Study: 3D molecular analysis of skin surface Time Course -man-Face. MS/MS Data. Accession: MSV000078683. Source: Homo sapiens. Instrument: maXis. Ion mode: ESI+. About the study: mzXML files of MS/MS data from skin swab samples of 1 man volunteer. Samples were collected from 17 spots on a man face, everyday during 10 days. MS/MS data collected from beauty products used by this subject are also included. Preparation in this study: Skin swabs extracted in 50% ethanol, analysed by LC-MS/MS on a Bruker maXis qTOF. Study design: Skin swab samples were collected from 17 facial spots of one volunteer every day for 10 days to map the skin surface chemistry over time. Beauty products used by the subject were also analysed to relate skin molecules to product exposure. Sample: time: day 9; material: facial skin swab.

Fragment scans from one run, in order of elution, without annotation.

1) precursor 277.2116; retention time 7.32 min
147.0992:210 158.9620:210 275.2422:149 277.2142:999

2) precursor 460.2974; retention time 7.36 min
91.0557:225 139.1000:190 170.0184:133 171.1179:184 181.0849:225 203.0488:210 230.8976:174 241.1155:128 268.8898:190 284.2431:164 305.2091:205 313.2201:164 335.2285:184 344.0979:287 363.0936:92 383.3007:195 383.4020:72 417.1863:72 420.3142:174 421.2859:179 428.9227:179 435.8881:241 457.3508:563 458.1384:164 458.3200:466 458.3550:512 458.4963:56 460.2993:999

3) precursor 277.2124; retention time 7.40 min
91.0518:260 108.0842:352 123.1136:253 135.1124:366 162.1113:295 188.1479:352 213.0787:225 213.9221:204 219.2046:260 221.1668:218 235.1782:310 243.2089:253 262.1534:253 262.2308:324 277.2122:999

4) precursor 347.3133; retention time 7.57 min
107.0644:102 127.1477:226 133.0360:166 133.0871:931 134.0849:85 136.1695:158 139.1562:222 141.1614:341 151.0963:999 151.1700:85 152.1087:166 154.1579:107 197.2241:363 198.2418:213 215.1407:188 237.8596:77 241.2512:201 253.2587:115 259.2484:115 277.1436:205 277.2165:107 305.0836:149 307.1834:179 327.2718:94 327.2979:256 328.3004:145 329.9867:102 347.3110:747

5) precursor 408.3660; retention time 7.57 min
115.8995:135 116.8732:19 135.0870:193 158.9642:150 177.1106:147 195.1178:166 196.1233:243 235.1447:19 246.7540:170 270.9888:108 285.2805:139 286.2839:147 371.1484:154 381.1173:108 389.2734:116 391.3370:999 392.3397:540 392.7919:104 392.8353:42 394.1342:39 394.3555:89 406.3088:174 408.3706:120

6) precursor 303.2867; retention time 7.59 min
107.0692:999 113.1329:342 202.1648:90 226.9946:45 239.1385:387 240.2293:252 301.1578:324 303.2856:675

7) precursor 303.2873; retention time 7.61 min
107.0687:616 193.1442:276 196.8685:532 223.9598:106 229.2161:787 235.1379:510 301.1130:446 301.1787:701 301.2141:999

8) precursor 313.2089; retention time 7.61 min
87.0831:112 110.1029:106 121.1090:14 147.1160:137 193.1467:135 214.1962:86 216.8229:152 218.7526:92 249.2305:97 252.2370:220 268.2309:146 272.0879:132 280.9442:69 311.2577:80 313.2087:999

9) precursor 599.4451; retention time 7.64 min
251.1350:130 290.2439:102 297.1337:78 304.9309:80 319.1906:73 325.2175:116 328.2215:116 332.9911:106 337.2065:76 347.2654:97 356.2164:83 393.3251:83 433.2368:73 462.2029:76 499.9836:175 500.3082:106 520.8599:85 530.2816:83 544.0280:85 553.4457:94 555.1092:92 561.5993:92 565.3505:71 568.3738:104 593.8926:106 596.3445:116 596.7092:71 599.4477:999

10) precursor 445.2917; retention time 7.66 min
114.9673:51 242.9238:58 296.8114:61 308.9095:64 313.2049:60 329.1923:88 380.1199:62 389.2543:40 406.2062:33 426.3750:32 427.3217:54 442.2983:50 442.5076:57 443.1442:49 443.1819:26 443.3160:19 443.3621:25 445.2968:999

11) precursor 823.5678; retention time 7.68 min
181.9805:36 196.0678:39 210.0739:41 395.1943:33 420.9346:32 535.3401:33 571.7239:47 577.1907:35 591.3538:33 630.0526:34 645.0433:32 668.8965:43 689.4046:33 691.6117:32 706.4509:46 734.5505:40 735.5272:32 760.4898:35 769.4294:55 776.4291:43 793.2960:53 794.5185:33 799.6882:32 815.2864:39 820.8139:44 821.4241:35 821.4969:38 823.5744:999

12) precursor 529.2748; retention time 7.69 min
128.9519:231 142.9359:240 167.9976:221 234.1175:198 239.1539:377 269.2358:212 273.1821:217 293.1332:174 295.1609:170 313.2130:207 333.1727:160 347.2654:259 359.2203:179 362.3809:165 407.7117:160 422.8601:250 443.2907:174 449.3118:250 449.3899:198 450.3924:193 465.2073:179 492.7997:240 494.3249:184 495.3302:377 526.3010:221 526.3477:184 527.4000:179 529.2784:999

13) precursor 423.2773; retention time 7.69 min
89.0536:194 218.9204:194 252.8695:164 313.2056:257 314.2124:207 315.7330:76 323.2571:211 340.1734:198 347.2580:177 353.2288:152 353.3710:51 362.6840:25 382.2298:21 385.2084:122 412.8033:207 416.1624:55 419.1846:93 420.3294:164 421.4819:139 423.2779:999

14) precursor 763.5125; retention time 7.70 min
219.1145:106 256.1906:134 272.9811:137 313.2196:152 341.2163:103 347.2427:131 369.1673:100 418.3247:131 426.8224:143 437.3055:121 472.9138:161 492.8564:140 507.2744:155 507.3050:131 507.3885:100 513.6935:118 681.7120:146 694.4558:97 694.9804:131 713.4926:103 716.1585:100 734.4470:109 759.1666:125 760.4196:134 760.4874:173 761.4386:149 761.7736:137 763.5198:999

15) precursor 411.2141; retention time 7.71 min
87.9189:146 110.1048:246 221.1727:196 250.1736:121 251.1882:133 271.8675:129 293.2419:100 305.8314:150 341.3303:146 345.2391:162 379.7585:150 389.8272:58 390.2085:187 405.0110:100 405.1632:154 409.2456:171 409.3364:50 411.2156:999

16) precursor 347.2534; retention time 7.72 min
221.7413:39 235.1323:100 289.0951:61 300.7016:85 301.1988:22 302.0214:81 304.2357:107 307.2216:33 327.2841:94 344.2338:81 345.1872:102 345.2351:148 347.2552:999

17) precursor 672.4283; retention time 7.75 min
117.0896:158 134.0757:235 156.9331:170 226.9464:154 227.9460:162 286.1990:224 289.1426:150 303.2369:147 317.2057:193 334.1940:212 335.2281:208 343.3263:166 359.1823:154 362.2631:143 395.2786:216 443.2567:208 496.7526:220 603.4420:174 606.8395:139 618.6784:228 630.0320:162 652.0525:174 667.4091:139 669.4915:150 670.4255:162 670.4703:147 670.5186:243 672.4333:999

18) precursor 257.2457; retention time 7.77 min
78.9078:103 95.0819:59 97.1012:105 101.0593:113 103.0731:113 111.0824:111 114.1555:59 117.0853:149 118.0954:108 121.1012:95 125.0914:100 126.0929:135 130.9438:65 131.1023:124 135.1148:205 145.1337:127 159.1374:184 167.8607:89 173.1520:108 187.1737:73 201.1952:149 219.2266:124 220.2208:130 229.2129:100 233.2121:103 237.2216:95 252.8852:119 257.2475:999

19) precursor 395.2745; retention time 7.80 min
100.9574:57 110.0841:70 130.9963:63 133.9744:65 169.0983:68 171.0007:66 173.0421:49 180.9937:76 223.1398:66 237.2401:66 265.1203:99 302.8560:60 313.1601:63 325.2174:71 325.9680:65 329.0981:97 331.1775:60 333.1835:58 338.7175:63 354.1967:65 361.1088:53 363.2944:102 372.2141:68 374.1172:55 387.0151:89 393.2205:91 393.2976:102 395.2744:999

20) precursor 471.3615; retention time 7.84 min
115.1422:18 221.1787:26 226.9464:32 234.1081:40 271.0936:24 339.2230:31 406.3100:25 433.3564:38 436.3322:30 437.2915:72 437.8007:113 438.2968:81 439.1889:11 441.7704:21 445.3291:18 451.3555:24 458.8751:32 464.8763:11 469.3499:24 469.7985:30 471.3654:999

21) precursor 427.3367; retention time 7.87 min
97.0973:17 159.9595:19 177.9195:30 185.1326:43 195.1129:34 196.1234:33 204.2017:36 215.1553:29 226.9499:104 246.8104:45 289.2442:32 312.8747:32 316.2281:34 362.9340:24 424.3426:27 425.2856:27 425.3190:26 427.3386:999

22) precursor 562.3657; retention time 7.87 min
183.1071:163 226.9525:179 259.1684:147 288.9228:192 302.2120:143 338.0986:175 354.8876:179 363.3246:159 496.1496:179 498.3643:171 498.9243:147 501.2253:135 514.3796:212 526.3364:245 537.8801:175 541.9730:151 543.3268:236 551.8872:155 557.3619:171 559.1443:208 559.4158:359 559.5490:139 559.8434:151 560.1563:130 560.3943:184 560.4273:159 560.4484:188 562.3721:999

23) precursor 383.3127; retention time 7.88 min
151.1481:27 173.8204:56 205.2097:70 226.2185:60 238.7968:57 251.2389:52 254.0132:57 271.8020:34 282.2731:46 298.1498:36 304.9516:13 306.1414:56 313.2163:57 318.2452:17 321.3024:45 322.3129:38 334.9987:49 338.3441:267 339.3467:60 341.2054:34 368.3992:48 380.7872:36 380.9193:12 381.2905:73 383.3134:999

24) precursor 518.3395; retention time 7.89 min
133.0936:105 184.8891:75 226.9616:75 254.1276:95 287.1968:73 352.9857:111 363.2869:71 377.2382:71 387.7556:75 389.2777:103 395.2101:119 401.2950:67 406.3465:75 421.2932:59 453.1760:79 455.2375:71 479.2548:57 482.3358:111 500.3304:95 507.3327:107 508.3644:75 513.0582:91 515.3824:360 515.8436:53 516.3490:210 518.3395:999

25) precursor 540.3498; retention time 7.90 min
161.0161:470 267.1855:110 267.2668:310 279.1089:60 281.2544:320 318.1779:320 339.2902:579 372.2218:150 433.2574:240 471.2150:240 472.3736:250 473.3430:340 475.3196:300 476.1879:190 513.0042:350 526.9963:180 537.3821:390 538.3884:200 540.3560:999

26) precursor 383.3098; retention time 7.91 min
114.0897:29 161.9291:26 165.0823:57 166.0760:21 168.8835:32 213.0354:40 230.0666:37 233.2200:28 268.0972:19 274.1666:18 274.7337:37 327.2198:26 327.8177:40 328.2178:29 338.3455:112 339.3404:58 341.1689:28 342.9616:49 346.8241:49 350.6599:40 351.0103:41 359.2014:42 378.8054:19 380.0499:19 381.1759:27 381.2985:249 381.3702:34 383.3126:999

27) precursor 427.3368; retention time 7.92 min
136.1185:36 176.1189:82 208.9475:46 209.1691:80 210.0912:59 226.9576:38 233.1774:115 302.2191:44 327.2342:73 329.2101:92 351.2117:69 361.2678:86 384.1934:73 424.1994:65 425.2025:67 425.2495:69 425.2960:147 425.3439:178 427.3405:999

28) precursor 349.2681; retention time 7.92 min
208.9964:108 235.1266:103 249.1423:63 252.1105:89 258.7137:66 261.7350:30 306.2465:96 309.1018:89 316.2495:89 341.8788:45 345.4097:63 347.1930:73 347.2477:157 349.2709:999

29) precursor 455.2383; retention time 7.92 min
142.9407:72 284.8809:69 327.2153:35 328.2178:59 390.2679:49 420.9917:73 437.3268:43 449.1134:26 451.8423:62 453.3328:118 455.2439:999

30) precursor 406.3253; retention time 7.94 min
177.0448:94 206.1549:566 249.1269:886 256.0446:999 266.1619:641 278.1490:264 321.2031:735 330.6638:811 339.2924:678 340.2325:434 360.3176:811 361.3227:735 378.1359:584 388.2931:848 404.3473:641

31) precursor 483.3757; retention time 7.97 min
156.1366:110 190.8334:103 204.0973:100 260.9502:169 271.1172:113 296.8116:103 316.7563:113 323.2361:150 332.3816:78 395.1434:166 399.0301:141 400.2834:75 433.2828:116 434.8876:75 436.8031:210 451.2931:119 452.3031:188 465.9894:132 477.1227:88 477.8882:91 480.3142:125 480.7118:116 480.7728:172 481.2355:128 481.3152:163 481.3610:677 481.8147:254 483.3784:999

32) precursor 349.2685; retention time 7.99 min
207.0817:163 253.2211:163 259.2296:193 304.0281:119 332.2144:17 345.3571:98 347.1320:112 347.2618:119 347.2930:186 347.4250:54 349.2698:999

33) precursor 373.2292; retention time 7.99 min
92.9783:218 126.8899:218 210.8160:48 239.8193:226 267.2669:210 281.8005:40 304.3127:282 305.1605:282 305.7309:234 313.2941:218 315.2241:580 316.6958:274 331.2574:258 341.2977:242 341.3382:314 345.3839:330 367.8116:234 368.8888:330 371.1629:274 371.3279:201 373.2330:999

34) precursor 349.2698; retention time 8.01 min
158.0997:34 170.1014:71 220.0319:54 240.1089:115 325.0308:108 329.1956:142 347.1800:135 347.2471:108 349.2699:999

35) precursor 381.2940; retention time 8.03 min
170.9928:186 199.1817:260 241.8328:164 269.8499:69 276.7595:195 279.2085:173 289.1360:147 315.2316:623 316.2320:182 321.3096:134 338.3256:43 359.2805:143 363.3321:229 374.3866:108 379.2740:147 381.2979:999

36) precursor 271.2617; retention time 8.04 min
103.0852:999 136.1259:950 153.1341:835 158.9617:671 197.0722:279 215.1991:541 227.2044:573 229.0592:508 233.8464:573 237.2247:524

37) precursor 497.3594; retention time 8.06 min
135.0663:134 142.9398:217 218.1259:123 226.9506:999 248.1192:131 261.1492:140 331.2589:137 362.9294:234 381.2719:471 382.2772:217 409.3126:146 411.2558:134 419.3057:151 423.2887:203 439.3199:277 440.3155:123 455.1274:123 457.1213:111 465.2942:146 466.2079:180 466.3159:519 466.8185:585 467.3050:163 468.2772:126 474.2935:131 474.7990:123 495.3453:243 497.3598:825

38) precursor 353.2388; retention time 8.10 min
113.0768:112 129.0739:137 224.9092:91 253.8427:58 283.2102:103 283.2437:131 286.2429:97 295.2803:131 313.3015:131 315.2322:106 316.2635:91 331.3084:125 332.2866:140 351.2227:115 351.2826:161 351.3756:118 353.2394:999

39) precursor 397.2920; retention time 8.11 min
95.0838:295 265.2466:70 313.1595:177 328.2304:220 330.2363:172 352.1595:193 395.2184:483 395.2883:279 397.2952:999

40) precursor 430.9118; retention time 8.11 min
90.9740:462 226.9532:999 227.9610:592 265.0975:314 293.1943:342 297.0717:305 355.2589:268 399.7811:564 412.7908:259 413.3693:472 428.2794:416 429.3057:453 429.3675:204

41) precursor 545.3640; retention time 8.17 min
142.9429:131 177.0603:120 206.2059:79 221.1875:192 226.9493:139 235.1202:173 239.1413:161 274.1926:158 311.2958:150 312.8780:180 324.1949:150 331.2660:98 343.2266:105 375.2804:120 407.1327:120 429.2724:150 445.2702:146 459.4294:90 461.4199:207 463.3883:222 464.0312:105 464.4085:86 465.4299:233 504.0585:79 543.2933:323 543.3762:150 543.8555:154 545.3660:999

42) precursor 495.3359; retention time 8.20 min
157.1053:24 203.1480:27 223.2112:38 226.9569:51 231.1954:22 279.1620:23 294.9454:32 301.2234:28 319.2119:34 327.2125:30 345.7611:34 362.9246:36 395.1626:20 399.2960:21 415.7604:21 430.9293:24 436.1497:24 439.3269:27 445.2749:21 453.3363:24 458.7391:22 487.3537:21 491.4706:19 493.2812:30 493.5952:32 495.3401:999

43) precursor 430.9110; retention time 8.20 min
158.9731:365 226.9526:999 292.9083:339 294.9249:278 294.9557:287 295.0855:182 313.2834:243 341.2424:330 362.9362:339 376.8207:304 428.3456:304 429.1946:269 429.2847:365

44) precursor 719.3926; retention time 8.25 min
195.0601:58 206.0975:56 235.7556:66 288.9195:69 309.1157:67 309.1402:77 314.3022:70 367.0292:70 371.9222:64 411.2961:63 430.9142:59 447.9036:81 502.8443:66 519.8245:58 524.8281:70 554.0168:72 555.4185:138 599.4523:252 600.4630:170 602.4645:58 624.6932:88 639.5197:59 650.9301:67 686.4392:58 696.4352:55 697.7489:69 710.1955:77 719.4004:999

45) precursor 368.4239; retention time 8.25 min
235.1326:61 253.7564:61 254.0989:83 271.9727:69 302.1429:101 310.8994:81 358.1760:37 366.1489:55 368.4232:999

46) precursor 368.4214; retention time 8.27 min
95.8675:92 109.0693:166 130.1569:77 147.1375:143 149.1335:42 151.1504:116 164.1806:143 172.1319:110 205.2039:68 207.9788:80 290.9967:122 301.2161:107 302.2118:68 308.1154:140 331.3293:116 365.9848:45 366.2704:107 366.3542:116 366.7391:128 368.4232:999

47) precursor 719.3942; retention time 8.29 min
142.9381:49 158.9641:43 186.8833:43 189.1512:53 202.9010:64 224.0175:50 259.9346:48 265.1168:61 268.8078:43 301.2196:56 306.8904:46 337.1476:69 365.1211:50 438.4967:61 499.4354:43 517.2498:43 580.6907:53 593.8579:55 595.3672:47 599.4545:169 600.4522:86 605.4623:46 628.3195:54 639.4219:45 686.4514:100 697.6011:47 717.4268:55 719.3968:999

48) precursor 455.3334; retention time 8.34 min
166.0992:95 182.8515:151 203.1878:155 337.8795:112 346.9022:129 353.4011:181 360.8028:90 369.4471:142 377.8610:26 388.9364:77 415.2860:99 453.2568:155 453.3161:172 455.3355:999

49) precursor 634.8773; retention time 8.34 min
109.1194:177 118.9319:408 158.9644:283 189.8282:237 226.9432:447 235.1328:204 270.1151:171 287.1970:237 294.9388:315 296.9966:256 336.2498:302 362.9287:999 367.3385:375 385.9550:210 393.2187:270 424.8927:204 430.9129:427 445.2584:230 498.9067:460 503.2465:237 505.2979:434 535.3358:250 630.6776:184 631.4425:191 632.2230:197 632.4376:217 633.1554:237 633.3695:368

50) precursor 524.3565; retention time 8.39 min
129.9800:87 143.0739:89 184.8809:66 214.1494:56 239.0215:99 242.8523:80 259.1461:101 298.3288:66 329.2282:64 380.7758:64 388.8655:105 399.3079:49 456.2190:80 459.1783:68 486.3612:47 499.6539:105 508.4747:78 516.6802:62 521.3278:68 521.3745:54 522.0960:66 522.3826:99 522.6010:72 524.3607:999

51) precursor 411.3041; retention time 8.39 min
183.7946:42 214.2514:257 222.1776:284 251.1791:257 257.0453:278 343.2122:215 366.3800:624 368.2008:278 378.4568:257 392.3191:284 406.4186:139 406.9404:160 408.2866:201 411.3082:999
